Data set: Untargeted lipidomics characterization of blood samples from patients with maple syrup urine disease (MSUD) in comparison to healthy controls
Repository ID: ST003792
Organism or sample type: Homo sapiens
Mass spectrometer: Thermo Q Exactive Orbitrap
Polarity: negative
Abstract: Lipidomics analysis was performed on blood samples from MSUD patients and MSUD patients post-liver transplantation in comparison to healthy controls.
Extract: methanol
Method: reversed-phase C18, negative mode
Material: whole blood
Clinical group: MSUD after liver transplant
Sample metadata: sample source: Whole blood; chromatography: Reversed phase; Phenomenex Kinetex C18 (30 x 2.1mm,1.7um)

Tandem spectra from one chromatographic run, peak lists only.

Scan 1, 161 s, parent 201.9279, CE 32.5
#ProductMz;intensity
51.897;0.060
59.012;1.000
60.016;0.131
83.074;0.065
90.045;0.063
119.096;0.068
152.864;0.070

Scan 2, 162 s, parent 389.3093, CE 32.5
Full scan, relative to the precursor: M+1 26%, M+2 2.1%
#ProductMz;intensity
59.012;1.000

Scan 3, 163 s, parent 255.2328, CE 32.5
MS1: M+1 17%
#ProductMz;intensity
255.176;0.006
255.233;1.000
255.288;0.007

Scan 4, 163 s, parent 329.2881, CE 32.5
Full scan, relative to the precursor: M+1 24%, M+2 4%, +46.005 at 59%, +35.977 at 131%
#ProductMz;intensity
58.968;0.024
74.989;0.089
93.000;0.038
101.867;0.023
111.921;0.026
139.868;0.028
154.868;0.031
202.792;0.028
248.020;0.028
273.860;0.037
311.278;0.116
313.257;0.041
329.288;1.000

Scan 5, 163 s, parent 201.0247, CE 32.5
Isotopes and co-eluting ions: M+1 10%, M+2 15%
#ProductMz;intensity
59.012;1.000
87.007;0.055
157.035;0.073
159.014;0.037
201.025;0.171

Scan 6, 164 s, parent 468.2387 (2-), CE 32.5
#ProductMz;intensity
78.957;1.000
87.576;0.069
91.568;0.070
96.968;0.435
152.994;0.241
206.340;0.078
223.000;0.128
241.012;0.691
255.233;0.609
303.233;0.450
390.256;0.242
408.268;0.157
629.649;0.081

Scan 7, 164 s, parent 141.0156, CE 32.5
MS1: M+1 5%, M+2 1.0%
#ProductMz;intensity
59.012;1.000

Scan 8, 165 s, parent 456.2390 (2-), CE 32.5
#ProductMz;intensity
67.014;0.066
78.957;0.832
85.526;0.070
86.271;0.077
96.968;0.385
121.931;0.077
137.777;0.079
152.995;0.231
160.322;0.076
163.024;0.073
241.012;0.516
255.233;0.635
256.234;0.081
279.233;1.000
891.475;0.095

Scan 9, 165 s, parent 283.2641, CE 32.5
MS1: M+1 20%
#ProductMz;intensity
283.264;1.000

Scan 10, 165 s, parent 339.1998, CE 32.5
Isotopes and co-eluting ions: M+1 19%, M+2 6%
#ProductMz;intensity
183.011;0.066
199.165;0.016
227.938;0.016
339.200;1.000

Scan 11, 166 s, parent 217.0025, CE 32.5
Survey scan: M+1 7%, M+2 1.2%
#ProductMz;intensity
59.012;1.000
174.991;0.421
217.003;0.378

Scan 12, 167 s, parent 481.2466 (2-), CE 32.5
#ProductMz;intensity
78.957;1.000
91.567;0.186
96.968;0.673
128.265;0.161
151.859;0.153
152.995;0.546
158.144;0.138
241.012;0.913
281.248;0.655
303.234;0.325
343.111;0.171
375.635;0.150
705.486;0.163
768.348;0.170

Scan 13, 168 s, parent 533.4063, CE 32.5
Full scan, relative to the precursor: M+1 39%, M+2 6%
#ProductMz;intensity
59.012;1.000
74.939;0.063
184.989;0.082
194.132;0.072
197.986;0.078
219.088;0.095
225.885;0.068
284.844;0.069
292.027;0.066
387.279;0.119
473.385;0.653

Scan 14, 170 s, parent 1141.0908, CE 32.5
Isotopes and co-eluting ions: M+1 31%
#ProductMz;intensity
127.075;0.484
143.070;0.094
171.065;1.000
189.076;0.566
265.730;0.043
278.105;0.041
290.697;0.043
336.167;0.043
424.786;0.043
476.985;0.039

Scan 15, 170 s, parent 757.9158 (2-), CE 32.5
#ProductMz;intensity
113.023;0.817
143.034;0.144
161.045;0.179
280.265;0.229
283.263;0.129
290.089;1.000
321.840;0.127
438.142;0.266
438.644;0.136
536.504;0.132
572.195;0.217
643.561;0.127
655.218;0.139
673.234;0.721
674.229;0.150
757.921;0.244
835.279;0.467
836.294;0.188

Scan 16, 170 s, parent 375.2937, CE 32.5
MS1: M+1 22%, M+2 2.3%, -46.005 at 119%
#ProductMz;intensity
52.367;0.620
52.509;0.576
53.072;0.573
59.012;0.602
62.626;0.731
64.422;0.776
74.125;0.767
82.470;0.934
91.566;1.000
97.517;0.832
118.117;0.841

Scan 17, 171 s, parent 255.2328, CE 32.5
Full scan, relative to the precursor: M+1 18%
#ProductMz;intensity
255.176;0.005
255.190;0.008
255.233;1.000
255.288;0.006

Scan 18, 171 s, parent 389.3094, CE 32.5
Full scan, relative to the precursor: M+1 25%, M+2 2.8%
#ProductMz;intensity
59.012;1.000

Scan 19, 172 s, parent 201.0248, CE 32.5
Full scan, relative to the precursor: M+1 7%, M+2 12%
#ProductMz;intensity
59.012;1.000
87.007;0.054
157.035;0.083
159.014;0.039
201.025;0.214

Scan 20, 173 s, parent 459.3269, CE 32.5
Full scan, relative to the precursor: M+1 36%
#ProductMz;intensity
51.035;0.019
51.037;0.035
52.968;0.014
56.006;0.013
59.012;0.016
61.979;0.016
61.983;0.014
88.005;0.017
88.022;0.015
113.980;0.017
142.984;0.020
166.863;0.017
409.438;0.021
430.944;0.018
459.327;1.000

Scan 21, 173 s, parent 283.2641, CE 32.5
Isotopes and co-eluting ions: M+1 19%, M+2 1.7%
#ProductMz;intensity
201.025;0.008
283.264;1.000

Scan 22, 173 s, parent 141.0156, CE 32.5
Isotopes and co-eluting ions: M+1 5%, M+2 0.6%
#ProductMz;intensity
59.012;1.000

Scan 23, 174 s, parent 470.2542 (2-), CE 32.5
#ProductMz;intensity
78.957;0.793
91.565;0.436
96.968;0.654
128.396;0.155
152.994;0.280
179.358;0.181
181.186;0.172
241.012;0.910
279.234;1.000
281.249;0.277
283.265;0.862
340.303;0.173
412.725;0.190
686.433;0.180
710.952;0.176

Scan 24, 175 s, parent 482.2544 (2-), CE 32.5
#ProductMz;intensity
78.957;1.000
91.569;0.124
96.968;0.637
109.737;0.056
112.117;0.064
152.995;0.307
204.991;0.083
221.554;0.068
223.001;0.111
241.011;0.823
283.264;0.675
284.268;0.096
303.233;0.677
304.234;0.060
339.141;0.079
459.503;0.055
661.283;0.074
918.640;0.064

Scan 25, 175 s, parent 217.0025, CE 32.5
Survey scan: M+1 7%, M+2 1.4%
#ProductMz;intensity
59.012;1.000
144.959;0.051
145.060;0.047
174.992;0.399
217.002;0.306

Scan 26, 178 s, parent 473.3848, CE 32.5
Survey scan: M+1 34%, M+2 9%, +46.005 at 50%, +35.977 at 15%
#ProductMz;intensity
51.996;0.051
59.012;0.176
121.133;0.070
210.979;0.074
219.087;0.385
265.232;0.077
387.276;0.241
457.350;0.387
473.384;1.000

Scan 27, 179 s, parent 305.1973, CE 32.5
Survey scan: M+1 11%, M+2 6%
#ProductMz;intensity
59.012;0.138
63.954;0.059
141.016;0.115
219.087;0.892
289.166;0.395
305.198;1.000

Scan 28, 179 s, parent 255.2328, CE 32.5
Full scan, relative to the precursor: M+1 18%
#ProductMz;intensity
255.176;0.006
255.190;0.007
255.233;1.000

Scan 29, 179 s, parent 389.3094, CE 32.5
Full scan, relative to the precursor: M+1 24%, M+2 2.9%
#ProductMz;intensity
59.012;1.000

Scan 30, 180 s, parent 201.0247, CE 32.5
#ProductMz;intensity
59.012;1.000
87.007;0.059
157.035;0.081
159.014;0.034
201.025;0.224

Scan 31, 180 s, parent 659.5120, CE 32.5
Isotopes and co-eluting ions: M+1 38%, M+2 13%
#ProductMz;intensity
78.957;1.000
168.042;0.867
212.855;0.059
279.018;0.081
326.274;0.072
630.286;0.072
636.573;0.067
659.515;0.539

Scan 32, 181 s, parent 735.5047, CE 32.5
#ProductMz;intensity
59.012;0.067
78.957;1.000
80.962;0.049
152.995;0.160
168.042;0.718
169.046;0.144
170.046;0.056
255.233;0.189
256.236;0.120
283.265;0.036
391.224;0.056
392.229;0.039
660.519;0.078
661.521;0.649

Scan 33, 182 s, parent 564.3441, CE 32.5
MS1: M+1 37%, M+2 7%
#ProductMz;intensity
68.073;0.006
85.003;0.010
118.892;0.006
264.118;0.009
323.923;0.007
328.900;0.009
564.344;1.000

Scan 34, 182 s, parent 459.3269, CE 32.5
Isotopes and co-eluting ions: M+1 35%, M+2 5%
#ProductMz;intensity
51.038;0.045
54.067;0.010
128.837;0.011
232.104;0.011
278.257;0.013
353.065;0.013
459.327;1.000

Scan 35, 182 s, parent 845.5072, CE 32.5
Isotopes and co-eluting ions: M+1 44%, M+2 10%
#ProductMz;intensity
61.987;1.000

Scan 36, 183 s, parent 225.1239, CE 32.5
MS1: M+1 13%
#ProductMz;intensity
74.087;0.041
92.945;0.036
182.118;0.314
215.199;0.046
225.124;1.000

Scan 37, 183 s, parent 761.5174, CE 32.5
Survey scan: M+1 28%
#ProductMz;intensity
78.957;1.000
96.968;0.053
152.995;0.341
168.042;0.545
169.045;0.065
170.047;0.064
188.795;0.042
255.233;0.151
256.236;0.170
281.249;0.287
282.252;0.275
283.265;0.174
284.266;0.083
392.232;0.048
418.244;0.081
674.488;0.068
687.537;0.548
739.106;0.046

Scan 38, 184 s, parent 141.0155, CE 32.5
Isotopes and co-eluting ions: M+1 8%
#ProductMz;intensity
59.012;1.000

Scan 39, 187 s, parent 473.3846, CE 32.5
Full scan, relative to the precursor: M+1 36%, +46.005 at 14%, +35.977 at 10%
#ProductMz;intensity
59.012;0.162
61.944;0.118
62.975;0.092
219.087;0.345
239.109;0.108
387.275;0.295
450.024;0.121
457.351;0.479
468.779;0.116
473.385;1.000

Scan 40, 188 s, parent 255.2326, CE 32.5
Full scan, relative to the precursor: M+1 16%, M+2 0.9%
#ProductMz;intensity
143.189;0.005
255.233;1.000

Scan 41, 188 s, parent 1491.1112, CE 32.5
#ProductMz;intensity
152.995;0.412
168.042;0.034
281.249;0.378
283.264;1.000
417.240;0.081
419.256;0.327
437.267;0.117
687.546;0.045
688.549;0.030
701.513;0.585
788.546;0.123

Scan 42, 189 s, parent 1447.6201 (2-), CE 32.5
#ProductMz;intensity
281.248;0.346
282.252;0.041
283.264;0.481
284.268;0.055
419.255;0.129
437.266;0.069
616.471;0.125
630.487;0.045
687.545;1.000
688.548;0.243
701.513;0.317
702.518;0.092
715.529;0.030
788.550;0.052
802.562;0.115
1709.880;0.033
2592.775;0.034

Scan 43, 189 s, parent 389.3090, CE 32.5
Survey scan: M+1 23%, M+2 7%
#ProductMz;intensity
59.012;1.000
91.564;0.073

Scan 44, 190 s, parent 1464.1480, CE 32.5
#ProductMz;intensity
168.042;0.392
687.545;1.000

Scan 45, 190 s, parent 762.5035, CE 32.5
#ProductMz;intensity
59.012;0.072
78.957;1.000
96.968;0.041
122.984;0.034
152.994;0.034
168.042;0.838
169.046;0.088
255.232;0.035
279.233;0.103
281.249;0.063
283.264;0.091
301.217;0.039
303.233;0.143
687.547;0.099
688.549;0.684

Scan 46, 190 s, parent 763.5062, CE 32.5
#ProductMz;intensity
59.012;0.072
78.957;1.000
152.995;0.041
168.042;0.809
169.046;0.078
170.046;0.038
279.233;0.069
280.236;0.053
281.249;0.037
283.264;0.056
284.268;0.036
303.233;0.078
304.237;0.063
688.546;0.082
689.555;0.549

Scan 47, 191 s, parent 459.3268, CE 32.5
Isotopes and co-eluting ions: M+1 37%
#ProductMz;intensity
51.037;0.033
52.913;0.014
60.003;0.012
64.015;0.014
115.117;0.014
159.993;0.014
163.112;0.017
211.030;0.016
239.932;0.017
274.247;0.018
347.883;0.016
453.084;0.018
459.327;1.000

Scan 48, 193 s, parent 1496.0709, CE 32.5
#ProductMz;intensity
140.010;0.081
196.037;0.049
255.233;0.616
256.236;0.132
259.243;0.070
279.233;0.081
303.233;1.000
304.236;0.284
452.278;0.091
738.508;0.180
739.512;0.148

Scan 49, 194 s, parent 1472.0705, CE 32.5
#ProductMz;intensity
140.010;0.059
255.233;0.449
256.236;0.104
259.709;0.035
279.233;1.000
280.236;0.234
281.248;0.127
303.233;0.255
304.234;0.059
452.276;0.063
457.372;0.037
552.816;0.035
559.539;0.036
610.496;0.036
714.506;0.099
715.510;0.130
793.228;0.035
1078.616;0.036

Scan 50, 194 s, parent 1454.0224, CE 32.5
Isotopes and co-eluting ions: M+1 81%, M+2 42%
#ProductMz;intensity
103.997;0.076
106.099;0.080
215.075;0.091
230.280;0.088
242.949;0.092
255.233;0.779
263.984;0.089
279.233;1.000
303.233;0.774
374.917;0.099
738.510;0.123
757.948;0.099
799.889;0.105

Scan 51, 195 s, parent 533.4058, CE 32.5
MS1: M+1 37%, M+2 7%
#ProductMz;intensity
59.012;1.000
219.087;0.113
387.276;0.076
457.354;0.127
473.385;0.509

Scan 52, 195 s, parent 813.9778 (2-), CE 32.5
#ProductMz;intensity
113.023;0.535
142.049;0.122
283.265;0.168
290.089;1.000
305.249;0.107
307.263;0.107
357.120;0.167
392.392;0.107
438.143;0.223
572.184;0.110
612.394;0.099
648.632;0.130
673.229;0.609
726.514;0.110
813.977;0.300
835.286;0.608
836.288;0.198
1270.802;0.099

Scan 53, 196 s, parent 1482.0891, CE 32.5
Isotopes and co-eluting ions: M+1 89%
#ProductMz;intensity
140.010;0.043
196.037;0.054
259.243;0.067
303.233;1.000
329.249;0.070
418.273;0.043
436.283;0.164
722.513;0.298
748.530;0.035

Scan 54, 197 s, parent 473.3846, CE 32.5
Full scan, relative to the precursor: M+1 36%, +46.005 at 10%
#ProductMz;intensity
59.012;0.078
219.088;0.292
269.858;0.063
331.316;0.054
376.917;0.053
387.274;0.260
457.354;0.375
473.386;1.000

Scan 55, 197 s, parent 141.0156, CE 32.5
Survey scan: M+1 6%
#ProductMz;intensity
59.012;1.000

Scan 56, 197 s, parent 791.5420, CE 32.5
#ProductMz;intensity
59.012;0.142
78.957;1.000
140.011;0.124
168.042;0.758
169.046;0.087
196.037;0.105
281.248;0.360
282.251;0.252
283.266;0.307
284.269;0.161
285.259;0.059
304.236;0.085
307.263;0.063
327.233;0.107
328.236;0.087
329.250;0.281
330.252;0.214
717.588;0.531

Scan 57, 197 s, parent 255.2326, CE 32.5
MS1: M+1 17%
#ProductMz;intensity
91.568;0.023
255.233;1.000

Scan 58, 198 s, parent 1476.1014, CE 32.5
#ProductMz;intensity
255.233;0.380
256.236;0.080
281.249;1.000
281.280;0.044
282.252;0.197
716.519;0.145
717.521;0.102
1444.941;0.033

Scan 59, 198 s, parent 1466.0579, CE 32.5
#ProductMz;intensity
140.010;0.064
158.087;0.033
196.038;0.068
255.233;0.286
281.249;1.000
281.280;0.051
301.218;0.133
303.233;0.509
328.295;0.033
329.249;0.212
436.284;0.049
455.915;0.033
716.526;0.139
742.534;0.045
748.533;0.177
1299.417;0.041

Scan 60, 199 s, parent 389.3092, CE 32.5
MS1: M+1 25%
#ProductMz;intensity
59.012;1.000
